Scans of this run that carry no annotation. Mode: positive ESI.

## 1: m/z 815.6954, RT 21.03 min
337.252 (4); 517.355 (28); 518.446 (7); 519.360 (16); 520.367 (3); 543.378 (4); 545.399 (7); 571.453 (9); 573.428 (10); 597.444 (18); 598.518 (5); 599.447 (42); 600.479 (10); 779.526 (10); 797.554 (100); 798.574 (23)

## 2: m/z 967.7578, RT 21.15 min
285.090 (5); 293.223 (7); 309.202 (4); 311.206 (19); 312.137 (9); 319.090 (4); 335.271 (8); 336.255 (5); 337.227 (27); 338.072 (4); 385.214 (4); 621.469 (56); 622.429 (100); 624.508 (5); 645.310 (14); 646.518 (29); 647.512 (32); 648.452 (42); 669.384 (3); 670.246 (7); 672.410 (5); 850.738 (3); 932.701 (10); 949.614 (9); 950.666 (82)

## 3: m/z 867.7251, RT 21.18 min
569.384 (7); 570.429 (15); 571.442 (4); 572.441 (6); 574.559 (4); 596.363 (5); 597.386 (6); 598.414 (9); 600.481 (6); 832.608 (11); 850.600 (100)

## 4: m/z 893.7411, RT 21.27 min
595.453 (11); 596.395 (19); 597.375 (14); 598.444 (22); 599.417 (5); 600.410 (10); 858.552 (7); 875.712 (10); 876.620 (100)

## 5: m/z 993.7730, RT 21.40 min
293.195 (3); 311.184 (6); 337.230 (7); 338.296 (4); 647.406 (69); 648.411 (100); 650.443 (4); 672.437 (7); 696.400 (8); 958.884 (4); 975.679 (4); 976.630 (47)

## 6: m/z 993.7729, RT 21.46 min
293.127 (5); 311.152 (7); 337.268 (7); 338.228 (5); 647.453 (67); 648.453 (100); 650.500 (4); 671.427 (6); 672.397 (8); 695.358 (3); 696.369 (9); 958.664 (4); 976.641 (47)

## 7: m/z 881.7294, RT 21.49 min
337.317 (4); 349.230 (5); 439.320 (6); 485.407 (4); 489.445 (10); 501.447 (10); 503.323 (5); 521.227 (5); 543.166 (8); 553.372 (8); 597.412 (8); 599.493 (100); 617.379 (9); 744.051 (7); 863.226 (4); 863.857 (23)

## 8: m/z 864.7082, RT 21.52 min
264.916 (13); 303.256 (22); 311.122 (27); 496.413 (20); 508.999 (62); 519.107 (23); 567.509 (5); 575.636 (12); 591.418 (12); 599.610 (42); 623.401 (100); 707.373 (26); 847.665 (98)

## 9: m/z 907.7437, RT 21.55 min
247.182 (4); 251.225 (10); 253.146 (10); 310.273 (5); 339.682 (17); 407.413 (13); 455.684 (10); 459.364 (5); 503.727 (4); 523.433 (18); 531.409 (10); 541.461 (20); 545.182 (5); 547.774 (13); 551.545 (6); 561.455 (5); 571.537 (19); 573.592 (9); 581.273 (4); 591.410 (8); 597.449 (100); 599.539 (21); 605.545 (5); 609.863 (7); 625.480 (95); 627.515 (92); 647.455 (4); 651.636 (4); 719.364 (4); 743.549 (16); 781.495 (18); 785.674 (13); 815.917 (16); 834.000 (4); 865.677 (10); 889.822 (48)

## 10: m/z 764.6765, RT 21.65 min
263.143 (7); 463.274 (8); 465.341 (37); 467.334 (100); 491.329 (94); 493.318 (18); 519.373 (28); 521.361 (5); 547.412 (31); 549.433 (5); 575.425 (100); 577.441 (4); 603.449 (24); 747.482 (20)

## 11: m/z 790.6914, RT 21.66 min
263.163 (3); 491.350 (37); 493.341 (76); 517.350 (25); 519.363 (71); 521.404 (9); 545.337 (20); 547.390 (20); 549.406 (4); 573.403 (100); 575.413 (50); 576.446 (5); 601.458 (54); 755.565 (16); 772.406 (5); 773.499 (90)

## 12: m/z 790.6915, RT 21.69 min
257.298 (3); 263.170 (5); 491.351 (36); 493.339 (91); 495.307 (3); 517.346 (29); 519.353 (74); 521.393 (8); 545.362 (20); 547.394 (27); 549.381 (4); 573.407 (100); 575.391 (59); 576.339 (4); 601.448 (59); 755.573 (20); 772.638 (5); 773.552 (86)

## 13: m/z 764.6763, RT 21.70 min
263.156 (6); 463.320 (8); 465.344 (39); 467.359 (100); 491.323 (90); 493.332 (16); 519.346 (27); 521.351 (7); 547.383 (33); 549.378 (7); 575.442 (97); 577.439 (4); 603.473 (24); 747.514 (18)

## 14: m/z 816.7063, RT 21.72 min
517.367 (6); 519.325 (48); 521.380 (6); 545.397 (14); 547.396 (6); 548.419 (5); 571.457 (4); 573.401 (15); 574.412 (4); 575.438 (4); 576.450 (3); 599.425 (44); 601.498 (8); 781.586 (10); 798.545 (9); 799.567 (100)

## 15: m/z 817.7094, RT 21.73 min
517.321 (7); 519.402 (55); 520.408 (12); 521.407 (6); 545.418 (15); 546.434 (4); 547.440 (5); 571.364 (4); 573.398 (17); 574.417 (5); 575.433 (3); 599.413 (46); 600.438 (14); 601.455 (8); 781.559 (9); 782.556 (4); 799.564 (100); 800.595 (37)

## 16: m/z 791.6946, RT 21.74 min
263.194 (4); 313.211 (3); 491.334 (38); 493.352 (89); 494.370 (8); 495.385 (6); 517.360 (37); 518.407 (5); 519.362 (77); 520.381 (7); 521.385 (10); 545.399 (25); 547.395 (26); 573.428 (100); 574.493 (11); 575.440 (74); 576.455 (7); 601.462 (58); 602.507 (5); 755.514 (18); 756.723 (3); 773.536 (100); 774.567 (11)

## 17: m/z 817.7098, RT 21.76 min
517.322 (8); 519.371 (54); 520.382 (12); 521.406 (6); 545.355 (15); 546.450 (4); 547.422 (6); 571.437 (5); 573.409 (19); 574.409 (6); 575.464 (5); 599.467 (45); 600.477 (13); 601.443 (10); 781.517 (10); 782.561 (4); 798.999 (3); 799.611 (100); 800.584 (37)

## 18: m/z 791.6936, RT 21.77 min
263.170 (5); 491.357 (40); 492.365 (6); 493.378 (97); 494.404 (14); 495.365 (6); 517.324 (47); 518.459 (7); 519.386 (82); 520.390 (11); 521.368 (14); 545.347 (26); 546.522 (3); 547.389 (30); 548.456 (6); 549.423 (4); 573.448 (100); 574.438 (18); 575.429 (90); 576.453 (12); 601.465 (56); 602.480 (11); 629.436 (3); 755.524 (24); 756.716 (4); 773.502 (100); 774.497 (24)

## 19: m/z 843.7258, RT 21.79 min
545.407 (14); 546.409 (21); 547.469 (4); 548.394 (5); 571.444 (6); 572.367 (9); 573.444 (5); 574.444 (8); 598.453 (5); 599.467 (12); 600.437 (19); 808.584 (10); 825.590 (17); 826.546 (100)

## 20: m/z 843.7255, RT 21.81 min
545.380 (17); 546.394 (20); 547.490 (6); 548.368 (5); 571.398 (6); 572.390 (10); 573.429 (5); 574.374 (8); 597.461 (3); 598.476 (6); 599.462 (11); 600.463 (21); 808.564 (10); 825.613 (15); 826.563 (100)

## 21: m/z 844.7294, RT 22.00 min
337.218 (7); 367.661 (5); 393.748 (4); 500.478 (6); 545.463 (4); 546.545 (13); 547.544 (18); 558.718 (8); 571.560 (4); 572.536 (18); 573.533 (28); 575.471 (6); 577.418 (8); 599.449 (10); 600.588 (9); 601.546 (10); 615.364 (3); 711.740 (9); 809.689 (4); 826.921 (16); 827.623 (100)

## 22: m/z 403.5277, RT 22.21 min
131.047 (20); 145.143 (14); 201.232 (10); 223.270 (17); 229.130 (16); 263.246 (51); 273.000 (5); 276.945 (13); 291.086 (38); 293.323 (12); 306.818 (5); 309.364 (5); 321.277 (28); 326.956 (11); 329.260 (100); 333.185 (25); 347.227 (11); 349.403 (18); 361.373 (16); 367.402 (23); 373.273 (6); 385.314 (72)

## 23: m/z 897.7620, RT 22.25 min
596.526 (3); 597.415 (3); 598.424 (10); 599.398 (17); 600.495 (18); 601.472 (10); 602.432 (10); 603.509 (3); 862.814 (6); 879.729 (5); 880.609 (100)

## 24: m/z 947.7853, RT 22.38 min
243.137 (3); 296.265 (8); 302.676 (9); 323.275 (6); 337.019 (14); 374.336 (6); 426.277 (4); 451.658 (3); 482.323 (5); 490.000 (3); 516.557 (3); 521.662 (14); 527.527 (3); 545.586 (12); 554.628 (3); 573.604 (6); 595.261 (4); 600.383 (24); 601.312 (34); 602.322 (9); 613.478 (3); 625.373 (3); 637.513 (7); 638.729 (4); 647.614 (6); 649.528 (35); 650.541 (74); 736.816 (7); 806.615 (26); 848.711 (9); 860.379 (3); 912.930 (16); 930.618 (100)

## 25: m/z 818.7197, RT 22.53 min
263.138 (4); 519.377 (51); 520.403 (4); 521.384 (100); 544.375 (7); 545.388 (41); 547.384 (80); 549.451 (12); 550.468 (7); 573.400 (85); 574.427 (4); 575.437 (56); 576.423 (22); 577.442 (9); 578.473 (3); 601.429 (79); 783.570 (22); 800.619 (24); 801.537 (90)

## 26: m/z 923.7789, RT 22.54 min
576.464 (4); 599.345 (3); 600.417 (15); 601.413 (23); 602.442 (15); 603.405 (5); 624.346 (7); 625.498 (12); 626.479 (7); 888.568 (9); 905.566 (4); 906.662 (100)

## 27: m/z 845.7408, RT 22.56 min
545.464 (3); 546.388 (5); 547.427 (16); 548.411 (32); 550.365 (3); 573.317 (16); 574.420 (41); 576.372 (5); 599.421 (7); 600.494 (18); 601.428 (3); 602.418 (7); 810.584 (9); 827.500 (4); 828.564 (100)

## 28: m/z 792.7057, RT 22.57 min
257.172 (3); 263.147 (5); 493.367 (14); 495.351 (87); 519.344 (98); 521.379 (25); 547.433 (31); 549.424 (8); 575.383 (100); 575.902 (4); 577.492 (9); 603.463 (5); 775.494 (12)

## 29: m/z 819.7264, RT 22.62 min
263.204 (4); 519.379 (52); 520.409 (5); 521.404 (100); 522.401 (8); 545.421 (57); 546.497 (5); 547.432 (75); 548.440 (6); 549.422 (8); 573.388 (77); 574.314 (13); 575.441 (55); 576.493 (8); 577.417 (6); 601.462 (73); 602.474 (9); 603.603 (3); 783.555 (15); 801.494 (88); 802.000 (9); 802.606 (9)

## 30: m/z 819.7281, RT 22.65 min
263.178 (3); 519.395 (57); 520.429 (7); 521.409 (100); 522.452 (12); 545.421 (60); 546.425 (8); 547.423 (72); 548.441 (10); 549.439 (11); 573.410 (81); 574.484 (13); 575.427 (60); 576.450 (8); 577.435 (6); 601.452 (78); 602.380 (13); 603.513 (3); 783.601 (17); 784.626 (4); 801.508 (95); 802.528 (18)

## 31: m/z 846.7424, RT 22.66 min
463.493 (3); 547.573 (7); 548.419 (36); 549.463 (37); 551.474 (4); 572.141 (6); 573.514 (8); 574.419 (13); 575.025 (9); 575.660 (9); 577.400 (7); 600.499 (16); 601.273 (18); 602.704 (3); 603.390 (9); 675.598 (3); 811.537 (5); 829.586 (100)

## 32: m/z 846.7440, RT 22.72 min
547.481 (10); 548.465 (11); 549.356 (8); 550.454 (4); 551.444 (3); 572.773 (4); 574.529 (6); 575.155 (7); 576.448 (3); 600.394 (17); 601.154 (4); 601.778 (15); 602.431 (4); 603.492 (4); 616.443 (4); 730.818 (4); 811.537 (15); 828.536 (7); 829.678 (100)

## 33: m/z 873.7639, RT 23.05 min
319.355 (4); 572.710 (7); 574.524 (4); 575.477 (25); 576.436 (12); 601.622 (11); 617.258 (4); 621.241 (10); 838.587 (9); 856.748 (100)

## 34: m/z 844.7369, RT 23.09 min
545.409 (9); 547.414 (33); 549.404 (9); 571.411 (24); 573.407 (26); 575.403 (21); 599.434 (23); 601.435 (8); 809.583 (9); 827.592 (100)

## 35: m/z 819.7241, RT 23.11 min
261.240 (3); 263.174 (3); 313.234 (6); 519.363 (24); 520.732 (6); 521.403 (59); 522.420 (6); 523.432 (10); 545.378 (70); 546.417 (8); 547.410 (37); 548.417 (4); 549.400 (14); 573.422 (47); 574.478 (6); 575.432 (100); 576.512 (10); 577.453 (22); 601.457 (32); 602.485 (4); 603.485 (7); 783.600 (15); 801.552 (68); 802.607 (8)

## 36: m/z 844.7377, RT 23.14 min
545.334 (9); 547.401 (28); 549.443 (17); 571.406 (24); 573.399 (28); 575.423 (21); 577.616 (3); 599.402 (23); 601.475 (12); 809.566 (14); 826.939 (5); 827.592 (100)

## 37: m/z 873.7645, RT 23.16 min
573.250 (4); 574.489 (4); 576.480 (6); 577.511 (6); 578.422 (4); 598.426 (6); 600.543 (23); 601.643 (5); 838.670 (6); 856.603 (100); 857.120 (12)

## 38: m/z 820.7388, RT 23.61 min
263.132 (4); 521.386 (31); 523.411 (66); 546.478 (5); 547.407 (100); 549.388 (47); 575.402 (90); 576.465 (5); 577.458 (15); 578.466 (4); 603.448 (10); 802.499 (3); 803.468 (15)

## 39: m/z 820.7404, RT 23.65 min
263.174 (4); 521.399 (28); 523.415 (67); 546.624 (4); 547.434 (100); 549.409 (45); 575.430 (85); 576.500 (3); 577.445 (11); 603.428 (8); 803.481 (15)

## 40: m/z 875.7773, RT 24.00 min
574.474 (5); 575.480 (8); 576.478 (12); 577.456 (18); 578.457 (12); 600.367 (7); 601.452 (12); 602.498 (14); 603.404 (4); 604.486 (4); 840.679 (8); 858.607 (100)

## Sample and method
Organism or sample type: Mus musculus
Instrument: LTQ-FT Thermo Scientific
Treatment: fasted, normal chow diet
Method: phospholipid positive mode LC-MS, FT-ICR
Genotype: wild type
Material: hepatocyte lipid droplets
Title: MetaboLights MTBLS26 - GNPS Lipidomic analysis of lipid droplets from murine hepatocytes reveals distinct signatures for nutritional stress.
